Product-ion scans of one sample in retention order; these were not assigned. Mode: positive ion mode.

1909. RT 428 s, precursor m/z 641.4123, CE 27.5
91.950:70 94.106:34 139.917:31 146.983:100 163.105:33 235.835:31 239.197:34 283.028:36 495.447:39 517.423:48

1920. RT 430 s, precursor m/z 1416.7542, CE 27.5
139.084:22 146.983:21 314.139:20 776.619:20 863.495:20 1029.034:24 1087.694:100 1378.994:32

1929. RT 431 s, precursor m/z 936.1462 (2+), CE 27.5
133.086:30 133.817:13 159.675:16 216.726:16 226.212:15 307.263:34 309.279:100 373.015:17 402.287:23 534.668:23 548.505:19 694.494:26

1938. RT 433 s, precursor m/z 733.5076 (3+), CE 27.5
175.444:3 177.112:3 184.074:12 186.077:3 228.888:3 252.960:3 283.090:3 309.279:100 310.283:17 336.726:3 344.185:4 770.189:4 901.467:5 1691.041:4

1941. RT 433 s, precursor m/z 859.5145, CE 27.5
86.097:26 91.949:61 91.955:33 126.958:17 146.983:27 184.074:30 191.795:18 334.898:20 540.475:100 566.292:19 643.201:18 664.468:68

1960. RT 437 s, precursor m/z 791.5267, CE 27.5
59.003:3 61.057:4 86.097:25 91.948:13 91.954:10 100.895:4 146.982:22 184.075:6 276.245:5 438.764:5 443.713:5 540.477:100 579.105:6 664.470:59 723.542:11

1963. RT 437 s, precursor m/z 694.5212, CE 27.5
57.078:2 58.078:2 68.889:2 91.951:8 97.931:2 116.114:2 234.283:2 287.853:2 694.526:100

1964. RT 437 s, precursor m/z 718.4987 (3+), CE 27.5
152.816:4 158.759:3 177.112:6 182.870:4 184.074:4 309.279:100 310.283:14 594.465:7 599.261:5 732.368:5 998.690:5

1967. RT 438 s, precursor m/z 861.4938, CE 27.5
86.097:26 91.953:100 101.042:25 146.982:54 269.733:29 546.320:32 593.454:100 610.554:27 750.930:29

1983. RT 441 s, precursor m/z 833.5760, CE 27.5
60.081:2 86.096:5 87.100:2 91.953:3 104.107:1 125.000:3 184.074:100 185.077:32 186.078:21 187.081:2

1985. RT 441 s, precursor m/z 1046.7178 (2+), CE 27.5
153.020:4 177.113:7 244.309:5 309.279:100 310.284:16 445.614:6 556.942:8 767.061:8 815.643:8 1780.168:8 1955.832:9

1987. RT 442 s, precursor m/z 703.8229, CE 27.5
86.097:5 87.044:1 89.060:4 91.952:3 104.107:1 125.000:2 133.087:2 144.049:1 184.074:100 185.077:22 186.078:8 193.044:1 309.280:9 487.481:1

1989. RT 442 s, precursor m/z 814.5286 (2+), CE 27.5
146.982:12 156.198:11 184.074:100 191.385:10 631.478:48 709.447:19 755.480:38 938.661:18 1001.816:20

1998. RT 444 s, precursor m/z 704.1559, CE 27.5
86.097:4 125.000:1 184.074:100 185.078:1 309.279:2

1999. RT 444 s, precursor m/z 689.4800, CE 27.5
63.959:2 86.097:3 89.060:5 91.954:9 104.108:2 133.086:4 184.074:100 309.281:9 552.365:2 671.298:2

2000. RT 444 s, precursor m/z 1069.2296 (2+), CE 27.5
172.368:6 184.073:9 235.332:7 301.038:7 309.280:100 310.283:17 374.276:9 440.294:8 456.150:8 691.301:9 754.951:9 1480.626:11

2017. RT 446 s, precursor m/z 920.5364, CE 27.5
86.097:26 89.060:2 91.952:7 107.086:2 112.916:1 146.982:38 222.213:2 309.280:2 316.313:2 467.983:2 475.448:2 489.240:2 550.500:2 579.248:2 647.501:5 669.488:100 793.479:19 852.557:10

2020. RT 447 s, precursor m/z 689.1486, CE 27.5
89.060:13 91.952:30 133.086:11 184.074:100 309.280:35 563.135:6 627.782:7

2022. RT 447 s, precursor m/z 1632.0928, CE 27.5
125.572:8 146.982:32 213.823:9 217.743:9 284.527:11 286.326:10 399.025:13 406.775:13 597.491:14 619.471:81 624.468:14 669.486:100 743.467:24 793.484:22 802.540:20

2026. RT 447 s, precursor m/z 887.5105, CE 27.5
86.097:19 91.951:100 126.937:11 146.982:21 272.092:14 559.373:14 578.155:14 619.472:62 743.457:18 802.535:14

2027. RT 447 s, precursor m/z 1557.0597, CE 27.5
146.982:100 171.090:35 192.083:34 265.818:56 357.397:47 553.635:53 669.485:69 685.465:67 752.527:67 885.974:64 966.610:63 1188.951:63

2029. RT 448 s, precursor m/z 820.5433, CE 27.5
77.049:3 86.097:37 91.954:6 95.086:2 109.102:2 146.982:100 184.074:6 188.009:2 211.208:2 377.265:3 524.314:2 547.473:25 569.456:83 569.548:2 637.484:9 693.449:41 752.524:28 761.463:3

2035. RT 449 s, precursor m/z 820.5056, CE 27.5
81.070:2 86.097:42 91.953:10 95.086:2 146.982:100 184.074:7 211.206:2 377.269:4 465.237:3 536.941:2 547.474:30 569.456:87 569.548:2 637.482:6 693.340:3 693.449:36 752.523:29 761.470:4

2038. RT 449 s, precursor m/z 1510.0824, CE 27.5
114.516:2 115.023:2 125.000:3 146.982:3 165.642:3 184.074:100 185.078:6 257.989:3 260.653:3 291.904:2 1060.407:3 1258.023:3 1351.624:3

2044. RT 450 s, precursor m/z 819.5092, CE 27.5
63.991:13 86.097:33 91.949:100 91.956:32 162.956:47 184.073:79 201.151:13 207.016:14 297.342:16 325.669:17 746.330:18 815.948:16

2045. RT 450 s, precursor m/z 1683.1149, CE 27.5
121.867:18 146.982:34 147.528:19 171.550:20 176.304:23 183.441:23 193.374:22 263.038:25 282.253:29 375.053:26 422.472:31 474.417:37 507.171:39 514.513:34 610.310:32 669.490:100 670.489:55

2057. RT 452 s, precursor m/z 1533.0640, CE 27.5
146.982:100 171.805:18 199.193:16 293.631:19 309.921:19 569.455:65 570.460:35 619.470:78 620.473:51 648.995:21 693.449:25 752.517:20 800.686:22 802.541:32 803.540:22 1181.004:26

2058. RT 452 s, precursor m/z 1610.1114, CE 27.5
130.077:10 146.982:18 184.074:100 811.895:16

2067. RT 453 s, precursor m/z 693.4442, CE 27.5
91.952:78 137.133:19 146.982:100 157.924:17 160.150:17 184.074:98 185.077:24 241.772:15 311.840:15 409.256:32 480.150:17 569.453:34 613.395:17

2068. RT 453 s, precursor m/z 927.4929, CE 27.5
89.060:8 91.951:45 286.991:100 498.008:9 794.641:9 927.484:16

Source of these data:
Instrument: Thermo Q Exactive Orbitrap
This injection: run type: pooled QC; material: Blood (plasma); chromatography: Reversed phase; Thermo Acclaim C30 (150 x 2.1mm,3um)
Title: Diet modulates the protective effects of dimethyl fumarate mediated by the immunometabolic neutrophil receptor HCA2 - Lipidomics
